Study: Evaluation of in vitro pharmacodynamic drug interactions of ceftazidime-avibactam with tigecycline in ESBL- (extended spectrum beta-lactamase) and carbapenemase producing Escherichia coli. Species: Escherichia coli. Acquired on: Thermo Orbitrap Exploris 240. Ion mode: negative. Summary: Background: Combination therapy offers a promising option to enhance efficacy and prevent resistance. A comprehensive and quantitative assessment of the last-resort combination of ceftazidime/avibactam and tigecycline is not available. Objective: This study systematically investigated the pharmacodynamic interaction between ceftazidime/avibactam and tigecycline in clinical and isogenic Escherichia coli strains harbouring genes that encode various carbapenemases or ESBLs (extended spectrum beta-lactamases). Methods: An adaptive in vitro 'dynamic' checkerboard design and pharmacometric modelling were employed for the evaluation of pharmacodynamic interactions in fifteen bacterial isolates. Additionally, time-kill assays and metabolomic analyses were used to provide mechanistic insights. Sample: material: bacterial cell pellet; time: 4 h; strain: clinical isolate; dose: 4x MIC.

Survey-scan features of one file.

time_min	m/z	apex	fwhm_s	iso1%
0.03	61.0182	1.9e6	5	-
0.05	61.9884	2.3e6	5	-
0.06	142.0413	9.3e4	4	-
0.07	145.0522	9.3e5	4	-
0.07	132.0569	8.1e5	4	-
0.07	107.0381	1.4e5	4	-
0.16	136.8633	2.1e5	4	-
0.18	121.0296	8.6e4	4	-
0.21	121.0295	7.6e4	2	-
0.22	61.0181	2.0e6	9	-
0.24	131.0365	3.1e5	6	8
0.26	121.0296	8.9e4	4	-
0.27	227.1053	1.0e5	3	-
0.27	233.9848	1.0e5	3	-
0.29	165.9066	7.9e4	4	-
0.30	90.0098	2.2e5	7	-
0.31	61.0182	1.9e6	7	-
0.33	61.9884	2.3e6	19	-
0.33	121.0296	9.9e4	5	-
0.34	65.0145	1.9e6	3	-
0.36	123.9022	4.0e5	39	-
0.38	145.0522	8.6e5	3	-
0.38	92.0255	6.9e5	4	-
0.38	66.0098	6.1e5	3	-
0.38	131.0365	5.5e5	3	-
0.38	130.0412	5.5e5	4	-
0.38	90.0098	4.0e5	3	-
0.38	116.0256	2.5e5	3	-
0.38	104.0256	2.2e5	3	-
0.38	108.0204	1.7e5	3	-
0.38	117.0207	1.4e5	3	-
0.38	93.0095	1.3e5	3	-
0.38	158.0474	1.2e5	3	-
0.38	94.0048	1.0e5	4	-
0.38	142.0412	9.0e4	4	-
0.38	135.0566	8.1e4	4	-
0.39	194.9488	1.4e5	4	-
0.45	237.0897	1.3e5	2	-
0.45	239.1053	1.2e5	4	-
0.45	227.1053	1.0e5	8	-
0.45	211.0740	9.6e4	4	-
0.45	224.0944	8.8e4	9	-
0.46	66.0098	3.9e5	3	-
0.46	154.9427	3.3e5	2	-
0.46	156.9409	1.5e5	3	-
0.46	117.0208	1.1e5	5	-
0.46	233.9849	8.4e4	4	-
0.47	135.0678	8.3e4	3	-
0.48	107.0364	1.0e6	2	-
0.48	145.0522	8.8e5	2	-
0.48	132.0569	7.9e5	4	-
0.48	107.0445	6.5e5	2	-
0.48	118.0412	4.7e5	2	-
0.48	131.0365	3.8e5	4	-
0.48	105.0460	3.5e5	2	-
0.48	116.9346	2.0e5	4	-
0.48	116.0256	1.7e5	3	-
0.48	142.0412	8.1e4	4	-
0.50	61.0182	2.0e6	7	-
0.50	141.0171	6.1e5	24	-
0.51	60.0173	9.2e4	6	-
0.52	120.0205	8.6e4	9	-
0.55	61.9884	2.1e6	4	-
0.55	90.0098	4.9e5	2	-
0.55	131.0365	3.1e5	4	-
0.55	116.0256	1.6e5	4	-
0.55	104.0256	1.3e5	4	-
0.55	108.0205	1.2e5	5	-
0.55	137.0358	1.1e5	4	-
0.56	61.0183	1.8e6	3	-
0.57	61.9884	2.2e6	2	-
0.63	107.0365	9.1e5	4	-
0.63	145.0522	7.9e5	4	8
0.63	132.0569	6.9e5	4	-
0.63	124.0518	6.7e5	4	-
0.63	120.0569	4.9e5	4	-
0.63	133.0522	4.5e5	4	-
0.63	105.0460	3.1e5	3	-
0.63	136.0518	2.8e5	3	-
0.63	148.0519	2.6e5	4	-
0.63	147.0678	2.6e5	4	-
0.63	65.9986	2.6e5	4	-
0.63	90.0099	2.3e5	4	-
0.63	134.0726	2.1e5	3	-
0.63	122.0362	2.0e5	4	-
0.63	138.0675	1.9e5	3	-
0.63	150.0675	1.8e5	4	-
0.63	146.0726	1.6e5	3	-
0.63	144.0570	1.6e5	4	-
0.63	104.0256	1.4e5	3	-
0.64	61.0182	1.9e6	8	-
0.64	542.2914	3.7e5	3	-
0.64	154.9427	2.3e5	2	-
0.64	194.9488	1.8e5	2	-
0.64	254.8391	8.5e4	2	-
0.64	160.9357	8.4e4	2	-
0.65	146.9662	4.3e5	2	-
0.65	163.9085	2.9e5	2	-
0.66	485.0693	1.1e6	4	-
0.66	641.0905	6.8e5	3	-
0.68	726.5584	2.3e6	3	52
0.68	626.5477	2.0e6	3	-
0.68	715.5457	1.6e6	3	66
0.68	66.1720	1.4e6	3	-
0.68	489.2779	1.3e6	4	29
0.68	667.5458	1.1e6	3	49
0.68	637.5894	1.0e6	3	-
0.68	725.5511	9.5e5	3	-
0.68	701.5298	9.0e5	3	49
0.68	653.5358	7.4e5	3	-
0.68	697.5565	6.9e5	3	-
0.68	563.5522	5.8e5	3	-
0.68	569.4734	5.8e5	6	-
0.68	433.1411	5.3e5	3	-
0.68	597.5830	5.3e5	3	-
0.68	85.0296	4.5e5	23	-
0.68	665.5361	4.4e5	2	-
0.68	314.0780	4.4e5	2	-
0.68	553.5206	4.4e5	3	-
0.68	606.5583	4.2e5	3	-
0.69	477.4680	1.8e6	3	30
0.69	471.4422	1.4e6	4	-
0.69	505.4992	1.4e6	5	34
0.69	519.5147	1.2e6	5	-
0.69	555.5361	1.2e6	3	-
0.69	639.5204	1.0e6	4	50
0.69	661.4390	1.0e6	3	-
0.69	527.4687	9.4e5	3	-
0.69	513.4891	9.2e5	4	-
0.69	521.5307	8.9e5	4	-
0.69	452.3750	8.7e5	3	-
0.69	591.5720	8.3e5	4	-
0.69	485.4579	8.2e5	4	-
0.69	443.2478	8.1e5	4	-
0.69	561.5614	7.8e5	3	-
0.69	547.5460	7.2e5	3	-
0.69	459.4060	7.1e5	4	-
0.69	369.3493	7.1e5	3	-
0.69	525.4530	6.8e5	4	-
0.69	525.4893	6.7e5	3	-
0.69	529.4843	6.4e5	3	-
0.69	483.4420	6.4e5	4	-
0.69	499.4009	6.2e5	3	-
0.69	511.4369	6.2e5	2	-
0.69	585.5107	6.0e5	3	-
0.69	625.5052	5.9e5	3	-
0.69	485.3850	5.8e5	3	-
0.69	655.4216	5.4e5	3	-
0.69	541.4476	5.1e5	3	-
0.69	583.4947	4.8e5	3	-
0.69	444.3699	4.7e5	3	-
0.69	555.4999	4.6e5	3	-
0.69	501.4531	4.6e5	4	-
0.69	487.4007	4.2e5	4	-
0.70	591.6086	2.4e6	4	39
0.70	465.4318	2.3e6	4	29
0.70	617.6240	2.1e6	4	44
0.70	437.4367	2.1e6	4	34
0.70	463.4526	1.9e6	3	-
0.70	507.4785	1.8e6	5	-
0.70	485.4214	1.8e6	4	-
0.70	351.2335	1.7e6	3	-
0.70	443.3748	1.4e6	4	-
0.70	633.6552	1.4e6	4	44
0.70	442.3907	1.4e6	4	-
0.70	659.6708	1.4e6	3	51
0.70	412.3801	1.3e6	4	-
0.70	401.3641	1.3e6	3	-
0.70	549.5254	1.3e6	4	52
0.70	359.3173	1.3e6	4	-
0.70	313.2861	1.2e6	4	-
0.70	443.4110	1.2e6	3	-
0.70	479.4835	1.2e6	4	38
0.70	437.4004	1.1e6	4	-
0.70	429.3953	1.1e6	4	-
0.70	429.3592	1.0e6	3	-
0.70	463.4161	1.0e6	4	-
0.70	352.3226	1.0e6	3	-
0.70	289.1810	1.0e6	4	-
0.70	421.3694	1.0e6	4	-
0.70	296.2597	9.9e5	4	-
0.70	501.4172	9.6e5	3	-
0.70	415.3435	9.2e5	3	-
0.70	338.3069	9.1e5	4	-
0.70	417.3591	9.1e5	3	-
0.70	441.3952	9.0e5	4	-
0.70	459.3697	8.8e5	3	-
0.70	414.3595	8.7e5	4	-
0.70	427.3434	8.6e5	3	-
0.70	387.3488	8.6e5	4	-
0.70	543.4640	8.6e5	4	-
0.70	479.4473	8.4e5	4	-
0.70	471.4058	8.2e5	4	-
0.70	399.3122	8.1e5	3	-
0.70	441.3591	7.9e5	3	-
0.70	426.3596	7.1e5	4	-
0.70	324.2912	7.0e5	3	-
0.70	483.4059	7.0e5	3	-
0.70	445.3539	6.9e5	3	-
0.70	384.3490	6.9e5	3	-
0.70	223.1341	6.8e5	4	-
0.70	487.4372	6.8e5	3	-
0.70	521.4941	6.5e5	4	-
0.70	278.1763	6.5e5	3	-
0.70	457.3906	6.4e5	4	-
0.70	393.3382	6.3e5	4	-
0.70	563.5772	6.2e5	4	-
0.70	513.4528	6.2e5	4	-
0.70	497.4215	5.9e5	5	-
0.70	527.5046	5.7e5	3	-
0.70	505.4628	5.7e5	4	-
0.70	385.3329	5.7e5	4	-
0.70	328.2860	5.5e5	3	-
0.70	499.4369	5.5e5	3	-
0.70	385.3694	5.4e5	3	-
0.70	603.6087	5.2e5	3	-
0.70	469.4263	5.1e5	4	-
0.70	370.3333	4.9e5	3	-
0.70	589.5926	4.8e5	3	-
0.70	523.5095	4.6e5	3	-
0.70	431.3019	4.6e5	3	-
0.70	497.4577	4.5e5	3	-
0.70	469.3901	4.4e5	4	-
0.70	553.4835	4.3e5	4	-
0.70	397.2966	4.0e5	3	-
0.70	236.1056	3.9e5	5	-
0.70	551.5411	3.6e5	4	-
0.70	599.4896	3.4e5	3	-
0.71	372.3125	2.2e6	3	-
0.71	388.1561	2.1e6	4	-
0.71	661.6871	1.6e6	4	51
0.71	408.2065	1.5e6	4	-
0.71	401.3280	1.5e6	4	-
0.71	157.1236	1.4e6	4	-
0.71	247.1705	1.4e6	4	-
0.71	386.3282	1.3e6	4	-
0.71	134.8663	1.1e6	6	-
0.71	357.3018	1.1e6	4	-
0.71	379.3227	1.0e6	4	-
0.71	375.3123	1.0e6	3	-
0.71	387.2760	9.8e5	4	-
0.71	703.7333	9.3e5	3	-
0.71	429.3231	8.8e5	3	-
0.71	675.7017	7.9e5	3	-
0.71	453.2360	7.9e5	3	-
0.71	343.3221	7.8e5	3	-
0.71	264.1606	7.8e5	3	-
0.71	413.3280	7.8e5	4	-
0.71	400.3436	7.7e5	3	-
0.71	136.8633	7.1e5	5	-
0.71	399.3486	6.8e5	5	-
0.71	412.3439	6.2e5	3	-
0.71	481.4267	6.2e5	6	-
0.71	509.4942	6.2e5	4	-
0.71	445.3902	6.1e5	3	-
0.71	467.4473	6.0e5	4	-
0.71	443.3383	6.0e5	4	-
0.71	527.4321	5.0e5	3	-
0.71	539.4681	4.4e5	4	-
0.71	431.3384	4.3e5	3	-
0.71	429.2863	4.0e5	3	-
0.72	107.0364	2.2e6	3	-
0.72	389.2916	2.0e6	4	-
0.72	408.2146	1.9e6	4	-
0.72	415.3071	1.5e6	4	-
0.72	401.2914	1.4e6	4	-
0.72	317.2699	1.2e6	4	-
0.72	219.1756	1.1e6	3	-
0.72	382.2972	1.0e6	3	-
0.72	437.2412	1.0e6	4	-
0.72	320.1619	9.5e5	3	-
0.72	262.1814	8.7e5	3	-
0.72	387.3124	8.6e5	4	-
0.72	403.3070	8.5e5	3	-
0.72	246.1500	8.5e5	3	-
0.72	163.0623	8.0e5	5	-
0.72	301.2750	6.6e5	3	-
0.72	389.2327	5.5e5	3	-
0.72	413.2914	5.5e5	3	-
0.73	134.8649	1.3e6	6	-
0.73	435.2254	1.2e6	3	-
0.73	395.3537	1.1e6	7	-
0.73	235.1341	1.1e6	3	-
0.73	700.5633	9.7e5	3	-
0.73	698.5474	9.6e5	3	-
0.73	417.2514	9.0e5	3	-
0.73	451.4162	8.3e5	5	-
0.73	91.0219	7.0e5	4	-
0.73	451.3795	4.5e5	3	-
0.73	479.4109	4.1e5	4	-
0.74	714.5787	2.3e6	3	43
0.74	281.2123	1.7e6	3	-
0.74	167.1443	1.3e6	4	-
0.74	225.1498	9.8e5	4	-
0.74	404.2197	8.9e5	4	-
0.74	409.3695	8.5e5	4	-
0.74	275.2229	8.2e5	7	-
0.74	267.1968	6.6e5	3	-
0.74	409.3331	6.5e5	3	-
0.74	315.2542	5.6e5	3	-
0.75	700.4358	2.1e6	4	-
0.75	403.2895	1.9e6	2	-
0.75	116.9287	1.8e6	6	-
0.75	419.2842	1.6e6	4	-
0.75	389.2739	1.4e6	2	-
0.75	367.3222	9.0e5	4	-
0.75	383.3538	8.8e5	7	-
0.75	397.3330	8.8e5	8	-
0.76	351.2214	2.1e6	5	-
0.76	417.2111	2.1e6	3	-
0.76	335.2266	2.1e6	2	-
0.76	595.5669	8.8e5	6	-
0.77	183.0111	2.2e6	3	-
0.77	249.1498	2.0e6	4	-
0.77	338.3149	1.4e6	6	-
0.77	329.2701	1.4e6	4	-
0.77	70.8167	1.1e6	4	-
0.77	405.2688	9.6e5	3	-
0.77	341.3063	8.5e5	4	-
0.77	70.3126	7.5e5	4	-
0.78	565.5200	1.6e6	5	-
0.78	567.5361	1.4e6	4	-
0.78	191.1080	1.3e6	4	-
0.78	369.3018	1.1e6	8	-
0.78	568.5391	8.7e5	4	-
0.78	341.2700	7.1e5	6	-
0.78	367.2860	6.9e5	7	-
0.78	355.2858	5.6e5	9	-
0.79	353.3066	2.1e6	7	33
0.79	233.0820	1.9e6	2	-
0.79	630.4850	1.5e6	5	-
0.79	355.3223	1.5e6	7	-
0.79	171.1029	1.0e6	4	-
0.79	301.2386	1.0e6	6	-
0.79	333.2077	7.3e5	7	-
0.80	201.0140	1.6e6	3	-
0.80	509.4580	1.1e6	2	-
0.80	313.2751	8.5e5	4	-
0.80	101.0609	8.1e5	9	-
0.80	375.2031	8.1e5	3	-
0.80	347.1716	4.2e5	4	-
0.81	277.1848	2.2e6	4	25
0.81	295.2280	1.5e6	8	-
0.81	323.1688	9.2e5	6	-
0.81	309.1533	4.8e5	3	-
0.82	211.1705	2.3e6	6	26
0.82	283.2281	1.8e6	5	-
0.82	722.5068	1.5e6	8	26
0.82	149.0610	1.0e6	3	-
0.82	283.1553	9.3e5	4	-
0.82	99.0452	8.5e5	7	-
0.82	261.1498	7.5e5	4	-
0.82	225.1134	7.4e5	6	-
0.82	389.2189	3.1e5	5	-
0.83	195.1392	1.1e6	7	-
0.83	313.2388	7.2e5	4	-
0.83	223.7986	6.2e5	4	-
0.83	329.2339	5.6e5	4	-
0.83	743.4866	5.3e5	5	-
0.83	247.1918	4.7e5	4	-
0.84	788.5521	2.1e6	15	30
0.84	255.2262	1.7e6	2	-
0.84	679.4550	1.6e6	6	36
0.84	665.4397	1.6e6	5	-
0.84	253.1811	9.0e5	4	-
0.84	317.1609	5.6e5	6	-
0.84	361.1876	5.2e5	6	-
0.84	195.1029	5.0e5	3	-
0.84	295.1374	4.3e5	3	-
0.84	139.0766	3.8e5	3	-
0.84	293.2124	3.7e5	4	-
0.84	449.4370	3.7e5	4	-
0.84	437.2399	3.4e5	4	-
0.84	595.5425	3.3e5	9	-
0.84	87.0453	2.9e5	6	-
0.84	624.5765	2.7e5	5	-
0.85	113.0609	2.0e6	5	-
0.85	305.1608	1.2e6	4	-
0.85	285.2436	7.8e5	5	-
0.85	311.2230	7.5e5	6	-
0.85	223.1341	6.3e5	3	-
0.85	97.0660	5.7e5	4	-
0.85	321.1922	5.1e5	4	-
0.85	267.1967	4.9e5	5	-
0.85	305.1970	4.0e5	4	-
0.85	735.4824	3.4e5	6	-
0.85	87.0088	3.3e5	2	-
0.85	153.0922	3.3e5	3	-
0.85	327.2182	3.2e5	3	-
0.85	401.2914	2.6e5	6	-
0.86	257.2123	1.2e6	3	-
0.86	283.1917	1.1e6	5	-
0.86	363.2031	1.0e6	6	-
0.86	325.2387	9.6e5	8	-
0.86	379.1980	8.1e5	4	-
0.86	321.1556	6.5e5	4	-
0.86	225.1498	6.3e5	6	-
0.86	289.1658	5.1e5	4	-
0.86	845.6573	5.0e5	3	-
0.86	333.1559	5.0e5	2	-
